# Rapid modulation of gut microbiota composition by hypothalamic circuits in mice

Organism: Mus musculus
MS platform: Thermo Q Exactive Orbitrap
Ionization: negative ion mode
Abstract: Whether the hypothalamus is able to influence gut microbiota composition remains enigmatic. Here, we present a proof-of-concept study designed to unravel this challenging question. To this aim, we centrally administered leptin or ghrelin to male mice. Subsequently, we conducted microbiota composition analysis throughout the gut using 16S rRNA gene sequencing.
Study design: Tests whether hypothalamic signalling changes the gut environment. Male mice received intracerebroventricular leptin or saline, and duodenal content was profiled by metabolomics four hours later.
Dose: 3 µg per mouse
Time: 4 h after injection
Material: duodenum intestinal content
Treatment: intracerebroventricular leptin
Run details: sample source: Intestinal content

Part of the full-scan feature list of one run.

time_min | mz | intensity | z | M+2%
1.34 | 227.0930 | 2.6e5 | - | -
1.34 | 501.3212 | 2.6e5 | 1 | -
1.34 | 61.9863 | 2.4e5 | - | -
1.34 | 387.2387 | 2.4e5 | - | -
1.34 | 185.1191 | 2.3e5 | - | -
1.34 | 145.0882 | 1.9e5 | - | -
1.34 | 157.0517 | 1.9e5 | - | -
1.34 | 201.0775 | 1.7e5 | - | -
1.34 | 348.1666 | 1.0e5 | - | -
1.34 | 217.0718 | 7.6e4 | - | -
1.34 | 199.0617 | 7.0e4 | - | -
1.34 | 381.1924 | 5.7e4 | - | -
1.34 | 257.1032 | 5.2e4 | - | -
1.34 | 490.2538 | 4.7e4 | - | -
1.40 | 133.0155 | 6.3e5 | - | -
1.40 | 287.0357 | 5.8e5 | - | -
1.40 | 261.1341 | 5.6e5 | - | -
1.40 | 160.8430 | 5.0e5 | - | -
1.40 | 162.8401 | 4.6e5 | - | -
1.40 | 375.2753 | 3.0e5 | - | -
1.40 | 100.9346 | 2.5e5 | - | -
1.40 | 389.2545 | 2.1e5 | - | -
1.40 | 173.0829 | 2.1e5 | - | -
1.40 | 71.0138 | 2.0e5 | - | -
1.40 | 136.8643 | 1.9e5 | - | -
1.40 | 94.0054 | 1.9e5 | - | -
1.40 | 356.2194 | 1.4e5 | - | -
1.40 | 135.0213 | 1.3e5 | - | -
1.40 | 165.0314 | 1.2e5 | - | -
1.40 | 517.3161 | 9.7e4 | - | -
1.40 | 471.3118 | 9.5e4 | - | -
1.40 | 395.2082 | 6.8e4 | - | -
1.45 | 176.0395 | 4.1e5 | - | -
1.51 | 296.9815 | 7.0e5 | - | -
1.51 | 325.1842 | 5.1e5 | - | -
1.51 | 434.2374 | 5.0e5 | - | -
1.51 | 116.9084 | 5.0e5 | - | -
1.51 | 263.0591 | 4.8e5 | - | -
1.51 | 351.0544 | 4.2e5 | - | -
1.51 | 118.9053 | 4.2e5 | - | -
1.51 | 158.9921 | 3.9e5 | - | -
1.51 | 138.9718 | 3.3e5 | - | -
1.51 | 187.0620 | 2.3e5 | - | -
1.51 | 160.8980 | 2.3e5 | - | -
1.51 | 243.1238 | 2.3e5 | - | -
1.51 | 309.1019 | 2.2e5 | - | -
1.51 | 79.9566 | 2.1e5 | - | -
1.51 | 153.0204 | 2.1e5 | - | -
1.51 | 162.8952 | 2.1e5 | - | -
1.51 | 235.0649 | 1.9e5 | - | -
1.51 | 445.2535 | 1.3e5 | - | -
1.51 | 203.0932 | 1.3e5 | - | -
1.51 | 223.0651 | 9.8e4 | - | -
1.51 | 79.9552 | 9.7e4 | - | -
1.51 | 185.0464 | 9.4e4 | - | -
1.51 | 163.0413 | 8.8e4 | - | -
1.51 | 259.1184 | 8.6e4 | - | -
1.51 | 379.1748 | 7.9e4 | - | -
1.57 | 89.0289 | 5.7e5 | - | -
1.57 | 443.2570 | 4.5e5 | - | -
1.57 | 121.0308 | 3.6e5 | - | -
1.57 | 251.0596 | 3.2e5 | - | -
1.57 | 583.2954 | 2.4e5 | - | -
1.57 | 495.2959 | 2.2e5 | - | -
1.57 | 184.0624 | 1.6e5 | - | -
1.62 | 188.9504 | 6.3e5 | - | -
1.62 | 737.5229 | 1.9e5 | - | -
1.62 | 161.0829 | 1.2e5 | - | -
1.62 | 511.3260 | 9.8e4 | - | -
1.62 | 467.2648 | 5.8e4 | - | -
1.68 | 219.0149 | 5.4e5 | - | -
1.68 | 134.8663 | 4.0e5 | - | -
1.68 | 423.2745 | 3.8e5 | - | -
1.68 | 471.2414 | 2.3e5 | - | -
1.68 | 273.0373 | 1.6e5 | - | -
1.68 | 513.3068 | 1.2e5 | - | -
1.68 | 401.2181 | 9.2e4 | - | -
1.68 | 103.0047 | 4.3e4 | - | -
1.68 | 126.0321 | 4.2e4 | - | -
1.73 | 137.0368 | 6.2e5 | - | -
1.73 | 152.9970 | 3.2e5 | - | -
1.73 | 223.1015 | 2.1e5 | - | -
1.73 | 243.9680 | 1.9e5 | - | -
1.79 | 71.0139 | 4.9e5 | - | -
1.79 | 465.3217 | 2.9e5 | - | -
1.79 | 83.0255 | 2.9e5 | - | -
1.79 | 84.0096 | 1.4e5 | - | -
1.79 | 492.2776 | 1.3e5 | - | -
1.79 | 174.0780 | 1.1e5 | - | -
1.79 | 189.0777 | 1.1e5 | - | -
1.79 | 379.2133 | 8.6e4 | - | -
1.79 | 106.0422 | 7.6e4 | - | -
1.79 | 109.0419 | 6.0e4 | - | -
1.79 | 204.0534 | 5.2e4 | - | -
1.84 | 295.1063 | 5.4e5 | - | -
1.84 | 99.0095 | 2.8e5 | - | -
1.84 | 216.0882 | 1.5e5 | - | -
1.90 | 91.0013 | 4.4e5 | - | -
1.90 | 545.2783 | 4.2e5 | - | -
1.90 | 133.0156 | 3.6e5 | - | -
1.90 | 543.2622 | 3.0e5 | - | -
1.90 | 309.1012 | 2.7e5 | - | -
1.90 | 371.1935 | 2.6e5 | - | -
1.90 | 91.0299 | 2.4e5 | - | -
1.90 | 629.3339 | 2.1e5 | - | -
1.90 | 498.2885 | 1.9e5 | - | -
1.90 | 274.0385 | 1.7e5 | - | -
1.90 | 265.1475 | 1.5e5 | - | -
1.90 | 527.2672 | 1.3e5 | - | -
1.90 | 183.0052 | 1.3e5 | - | -
1.90 | 571.2948 | 8.6e4 | - | -
1.90 | 530.2859 | 8.4e4 | - | -
1.90 | 113.0258 | 8.2e4 | - | -
1.90 | 361.2232 | 6.0e4 | - | -
1.90 | 312.0946 | 3.9e4 | - | -
1.95 | 180.8798 | 5.5e5 | - | -
1.95 | 160.8430 | 4.8e5 | - | -
1.95 | 162.8402 | 4.1e5 | - | -
1.95 | 269.0249 | 3.5e5 | - | -
1.95 | 148.9916 | 2.2e5 | - | -
1.95 | 152.0364 | 6.3e4 | - | -
1.95 | 88.9879 | 6.0e4 | - | -
2.01 | 111.0097 | 2.7e5 | - | -
2.01 | 427.2560 | 2.6e5 | - | -
2.01 | 222.0776 | 2.5e5 | - | -
2.06 | 89.0282 | 6.3e5 | - | -
2.06 | 124.9893 | 6.3e5 | - | -
2.06 | 175.0257 | 6.1e5 | - | -
2.06 | 83.0143 | 4.4e5 | - | -
2.06 | 888.6801 | 2.9e5 | 1 | 29
2.06 | 182.9975 | 2.8e5 | - | -
2.06 | 127.0049 | 2.8e5 | - | -
2.06 | 291.0354 | 2.8e5 | - | -
2.06 | 287.0017 | 2.4e5 | - | -
2.06 | 101.0255 | 2.4e5 | - | -
2.06 | 478.3174 | 1.8e5 | - | -
2.06 | 385.0201 | 1.6e5 | - | -
2.06 | 368.9367 | 1.6e5 | - | -
2.06 | 235.0648 | 1.5e5 | - | -
2.06 | 181.0628 | 9.1e4 | - | -
2.06 | 149.0474 | 4.6e4 | - | -
2.12 | 155.8753 | 3.6e5 | - | -
2.12 | 442.2305 | 2.7e5 | - | -
2.12 | 366.9399 | 1.6e5 | - | -
2.12 | 862.6639 | 1.3e5 | - | -
2.12 | 531.2986 | 1.3e5 | - | -
2.12 | 151.9999 | 4.8e4 | - | -
2.12 | 90.9926 | 4.6e4 | - | -
2.17 | 532.2433 | 6.4e5 | - | -
2.17 | 464.3014 | 4.8e5 | - | -
2.17 | 367.0881 | 2.9e5 | - | -
2.17 | 339.0933 | 2.7e5 | - | -
2.17 | 142.0521 | 2.0e5 | - | -
2.17 | 631.3494 | 1.4e5 | - | -
2.17 | 834.6317 | 1.0e5 | - | -
2.17 | 73.9708 | 9.9e4 | - | -
2.17 | 91.0108 | 8.7e4 | - | -
2.23 | 472.2228 | 6.6e5 | - | -
2.23 | 272.1248 | 3.7e5 | - | -
2.23 | 841.5059 | 2.2e5 | - | -
2.23 | 335.1208 | 2.0e5 | - | -
2.23 | 308.1016 | 1.9e5 | - | -
2.23 | 181.0187 | 1.6e5 | - | -
2.23 | 843.5198 | 1.1e5 | - | -
2.23 | 196.0116 | 1.0e5 | - | -
2.23 | 515.3050 | 9.5e4 | - | -
2.23 | 184.0625 | 3.7e4 | - | -
2.28 | 181.0516 | 5.5e5 | - | -
2.28 | 188.0031 | 4.5e5 | - | -
2.28 | 330.1671 | 3.5e5 | - | -
2.28 | 454.2666 | 1.9e5 | - | -
2.28 | 376.1436 | 1.2e5 | - | -
2.28 | 220.0291 | 7.7e4 | - | -
2.28 | 183.0554 | 7.7e4 | - | -
2.28 | 532.3022 | 6.1e4 | - | -
2.28 | 121.9144 | 3.6e4 | - | -
2.34 | 229.1195 | 4.8e5 | - | -
2.34 | 151.0081 | 4.7e5 | - | -
2.34 | 146.0470 | 3.4e5 | - | -
2.34 | 89.0280 | 3.0e5 | - | -
2.34 | 89.0222 | 2.6e5 | - | -
2.34 | 366.1436 | 2.3e5 | - | -
2.34 | 89.0286 | 2.0e5 | - | -
2.34 | 276.0180 | 1.6e5 | - | -
2.34 | 215.1040 | 1.1e5 | - | -
2.34 | 845.5358 | 8.8e4 | - | -
2.34 | 275.0706 | 7.9e4 | - | -
2.34 | 169.0153 | 7.8e4 | - | -
2.34 | 91.0132 | 5.5e4 | - | -
2.34 | 355.1989 | 5.4e4 | - | -
2.39 | 276.0723 | 5.7e5 | - | -
2.39 | 150.9814 | 5.0e5 | - | -
2.39 | 242.9469 | 4.1e5 | - | -
2.39 | 178.0003 | 4.0e5 | - | -
2.39 | 793.5048 | 4.0e5 | 1 | -
2.39 | 223.0576 | 3.3e5 | - | -
2.39 | 295.0494 | 3.2e5 | - | -
2.39 | 178.9781 | 3.1e5 | - | -
2.39 | 298.9994 | 2.9e5 | - | -
2.39 | 244.9438 | 2.7e5 | - | -
2.39 | 540.3354 | 2.6e5 | 1 | -
2.39 | 289.0198 | 2.3e5 | - | -
2.39 | 351.0179 | 2.2e5 | - | -
2.39 | 545.2776 | 2.0e5 | - | -
2.39 | 245.1143 | 1.5e5 | - | -
2.39 | 152.9785 | 1.5e5 | - | -
2.39 | 485.2207 | 1.5e5 | - | -
2.39 | 149.0289 | 1.3e5 | - | -
2.39 | 539.3223 | 1.3e5 | - | -
2.39 | 387.2024 | 1.3e5 | - | -
2.39 | 388.1798 | 1.2e5 | - | -
2.39 | 183.0051 | 1.1e5 | - | -
2.39 | 191.0204 | 1.1e5 | - | -
2.39 | 162.8952 | 8.4e4 | - | -
2.39 | 200.0207 | 7.7e4 | - | -
2.39 | 228.0003 | 6.6e4 | - | -
2.39 | 381.2288 | 6.4e4 | - | -
2.39 | 233.1032 | 6.2e4 | - | -
2.39 | 153.0317 | 6.0e4 | - | -
2.39 | 79.9556 | 4.4e4 | - | -
2.39 | 188.0107 | 3.4e4 | - | -
2.45 | 87.0094 | 3.9e5 | - | -
2.45 | 429.2129 | 3.6e5 | - | -
2.45 | 495.2228 | 2.9e5 | - | -
2.45 | 795.5194 | 2.4e5 | 1 | -
2.45 | 136.8643 | 2.2e5 | - | -
2.45 | 538.3197 | 2.0e5 | - | -
2.45 | 357.1780 | 1.6e5 | - | -
2.45 | 420.1735 | 1.5e5 | - | -
2.45 | 79.9567 | 1.2e5 | - | -
2.45 | 393.1546 | 1.2e5 | - | -
2.45 | 215.0564 | 8.3e4 | - | -
2.45 | 182.9228 | 6.6e4 | - | -
2.45 | 138.8614 | 5.7e4 | - | -
2.45 | 164.0478 | 5.2e4 | - | -
2.45 | 267.0831 | 3.4e4 | - | -
2.50 | 263.0436 | 5.2e5 | - | -
2.50 | 169.0516 | 3.5e5 | - | -
2.50 | 265.0401 | 1.6e5 | - | -
2.50 | 90.9807 | 1.3e5 | - | -
2.50 | 136.0163 | 4.9e4 | - | -
2.50 | 339.2003 | 4.5e4 | - | -
2.50 | 139.0160 | 4.2e4 | - | -
2.56 | 415.1972 | 4.6e5 | 1 | -
2.56 | 254.0153 | 3.5e5 | 1 | -
2.56 | 579.3904 | 2.9e5 | 1 | -
2.56 | 262.0022 | 2.3e5 | - | -
2.56 | 138.0209 | 1.5e5 | - | -
2.56 | 273.0373 | 1.1e5 | - | -
2.56 | 127.0414 | 9.0e4 | - | -
2.56 | 138.0320 | 8.7e4 | - | -
2.56 | 259.0222 | 6.6e4 | - | -
2.56 | 284.0266 | 5.9e4 | - | -
2.56 | 158.0106 | 5.5e4 | - | -
2.56 | 840.4473 | 5.1e4 | - | -
2.56 | 128.9306 | 4.4e4 | - | -
2.56 | 89.0301 | 3.5e4 | - | -
2.61 | 142.9997 | 7.0e5 | - | -
2.61 | 223.0650 | 5.8e5 | - | -
2.61 | 145.0518 | 5.8e5 | - | -
2.61 | 133.0155 | 5.6e5 | - | -
2.61 | 130.9312 | 5.2e5 | - | -
2.61 | 190.0188 | 4.8e5 | - | -
2.61 | 723.4990 | 4.7e5 | 1 | -
2.61 | 245.9841 | 4.4e5 | - | -
2.61 | 181.0186 | 4.1e5 | - | -
2.61 | 83.0255 | 4.0e5 | - | -
2.61 | 401.2041 | 3.8e5 | - | -
2.61 | 237.0441 | 3.7e5 | - | -
2.61 | 231.9318 | 3.1e5 | - | -
2.61 | 751.5315 | 2.8e5 | 1 | -
2.61 | 84.0096 | 2.6e5 | - | -
2.61 | 492.2425 | 2.4e5 | 1 | -
2.61 | 80.9656 | 2.2e5 | - | -
2.61 | 82.9465 | 2.1e5 | - | -
2.61 | 103.0047 | 2.1e5 | - | -
2.61 | 221.0306 | 2.1e5 | - | -
2.61 | 725.5136 | 2.0e5 | - | -
2.61 | 177.0236 | 2.0e5 | 1 | -
2.61 | 496.3113 | 1.8e5 | - | -
2.61 | 162.9835 | 1.8e5 | - | -
2.61 | 265.1477 | 1.6e5 | - | -
2.61 | 206.9973 | 1.6e5 | - | -
2.61 | 158.0469 | 1.6e5 | - | -
2.61 | 116.9299 | 1.5e5 | - | -
2.61 | 311.1683 | 1.3e5 | - | -
2.61 | 203.0567 | 1.2e5 | - | -
2.61 | 118.9054 | 1.2e5 | - | -
2.61 | 767.4901 | 1.1e5 | - | -
2.61 | 72.9932 | 1.1e5 | - | -
2.61 | 503.2170 | 1.1e5 | - | -
2.61 | 393.0648 | 1.1e5 | - | -
2.61 | 113.0257 | 1.1e5 | - | -
2.61 | 69.0094 | 1.0e5 | - | -
2.61 | 247.1187 | 9.7e4 | - | -
2.61 | 389.1641 | 9.6e4 | - | -
2.61 | 431.2283 | 9.6e4 | - | -
2.61 | 237.0256 | 8.1e4 | - | -
2.61 | 325.1844 | 8.1e4 | - | -
2.61 | 316.1517 | 7.7e4 | - | -
2.61 | 156.0063 | 7.7e4 | - | -
2.61 | 137.0255 | 7.1e4 | - | -
2.61 | 369.2148 | 7.0e4 | - | -
2.61 | 839.5116 | 6.7e4 | - | -
2.61 | 552.2988 | 6.3e4 | - | -
2.61 | 128.0189 | 6.2e4 | - | -
2.61 | 177.0415 | 6.2e4 | - | -
2.61 | 427.1977 | 6.1e4 | - | -
2.61 | 172.9424 | 5.9e4 | - | -
2.61 | 162.0240 | 5.9e4 | - | -
2.61 | 508.2731 | 5.7e4 | - | -
2.61 | 138.9719 | 5.6e4 | - | -
2.61 | 152.0364 | 5.3e4 | - | -
2.61 | 174.0240 | 5.3e4 | - | -
2.61 | 125.0005 | 5.2e4 | - | -
2.61 | 123.0213 | 4.1e4 | - | -
2.61 | 159.8703 | 3.8e4 | - | -
2.61 | 94.9726 | 3.7e4 | - | -
2.61 | 205.0720 | 3.4e4 | - | -
2.61 | 385.2231 | 3.3e4 | - | -
2.67 | 250.0680 | 5.2e5 | - | -
2.67 | 168.0676 | 4.8e5 | - | -
2.67 | 134.8663 | 4.5e5 | - | -
2.67 | 727.5297 | 2.9e5 | - | -
2.67 | 217.0356 | 2.7e5 | - | -
2.67 | 513.2520 | 2.2e5 | - | -
2.67 | 551.3577 | 2.2e5 | - | -
2.67 | 246.9922 | 2.1e5 | - | -
2.67 | 647.3448 | 1.2e5 | - | -
2.67 | 175.0619 | 1.2e5 | - | -
2.67 | 137.0368 | 9.6e4 | - | -
2.67 | 352.1226 | 7.8e4 | - | -
2.67 | 195.0339 | 7.7e4 | - | -
2.67 | 144.0678 | 7.3e4 | - | -
2.67 | 191.9947 | 6.9e4 | - | -
2.67 | 175.0032 | 6.5e4 | - | -
2.67 | 137.0004 | 5.1e4 | - | -
2.67 | 165.0427 | 4.3e4 | - | -
2.67 | 110.0260 | 4.1e4 | - | -
2.67 | 399.2758 | 3.2e4 | - | -
2.72 | 160.0435 | 4.6e5 | - | -
2.72 | 188.0571 | 2.2e5 | - | -
2.72 | 527.2968 | 1.1e5 | - | -
2.72 | 609.3665 | 6.0e4 | - | -
2.78 | 414.1995 | 2.2e5 | - | -
2.78 | 164.0133 | 1.8e5 | - | -
2.78 | 195.0703 | 1.7e5 | - | -
2.78 | 477.1953 | 1.0e5 | - | -
2.78 | 174.0417 | 4.7e4 | - | -
2.83 | 190.0729 | 6.6e5 | - | -
2.83 | 699.4990 | 2.6e5 | 1 | -
2.83 | 261.0071 | 2.2e5 | - | -
2.83 | 287.0077 | 2.1e5 | - | -
2.83 | 138.0572 | 2.0e5 | - | -
2.83 | 487.2369 | 1.7e5 | - | -
2.83 | 329.1908 | 1.5e5 | - | -
2.83 | 183.0010 | 1.3e5 | - | -
2.83 | 443.1924 | 1.2e5 | - | -
2.83 | 229.0097 | 1.0e5 | - | -
2.83 | 248.0234 | 9.1e4 | - | -
2.83 | 164.8371 | 7.3e4 | - | -
2.83 | 90.9934 | 7.1e4 | - | -
2.83 | 187.8616 | 7.0e4 | - | -
2.83 | 85.0048 | 4.8e4 | - | -
2.83 | 225.0618 | 4.5e4 | - | -
2.89 | 215.1041 | 5.8e5 | - | -
2.89 | 328.1877 | 3.8e5 | - | -
2.89 | 182.9982 | 2.9e5 | - | -
2.89 | 160.8430 | 2.8e5 | - | -
2.89 | 162.8402 | 2.6e5 | - | -
2.89 | 501.2868 | 1.7e5 | - | -
2.89 | 183.0051 | 1.1e5 | - | -
2.89 | 276.0544 | 8.1e4 | - | -
2.89 | 455.2495 | 5.8e4 | - | -
2.89 | 140.9874 | 4.4e4 | - | -
2.94 | 182.9823 | 3.7e5 | - | -
2.94 | 226.8016 | 2.1e5 | - | -
2.94 | 197.9906 | 1.9e5 | - | -
2.94 | 228.9825 | 1.8e5 | - | -
2.94 | 556.2958 | 1.2e5 | - | -
2.94 | 509.2748 | 9.5e4 | - | -
2.94 | 219.9925 | 8.9e4 | - | -
2.94 | 401.1819 | 7.1e4 | - | -
2.94 | 112.0529 | 3.3e4 | - | -
3.00 | 231.0989 | 3.2e5 | - | -
3.00 | 224.8038 | 2.8e5 | - | -
3.00 | 296.0775 | 1.9e5 | - | -
3.00 | 126.8998 | 1.7e5 | - | -
3.00 | 222.0262 | 1.7e5 | - | -
3.00 | 79.9576 | 1.4e5 | - | -
3.00 | 303.0028 | 1.3e5 | - | -
3.00 | 194.9893 | 6.9e4 | - | -
3.00 | 228.9015 | 4.0e4 | - | -
3.00 | 146.0371 | 3.9e4 | - | -
3.05 | 719.3234 | 5.5e5 | - | -
3.05 | 318.9320 | 4.5e5 | - | -
3.05 | 359.0109 | 4.5e5 | - | -
3.05 | 705.3443 | 4.0e5 | 1 | -
3.05 | 318.7373 | 3.9e5 | - | -
3.05 | 111.9764 | 1.7e5 | - | -
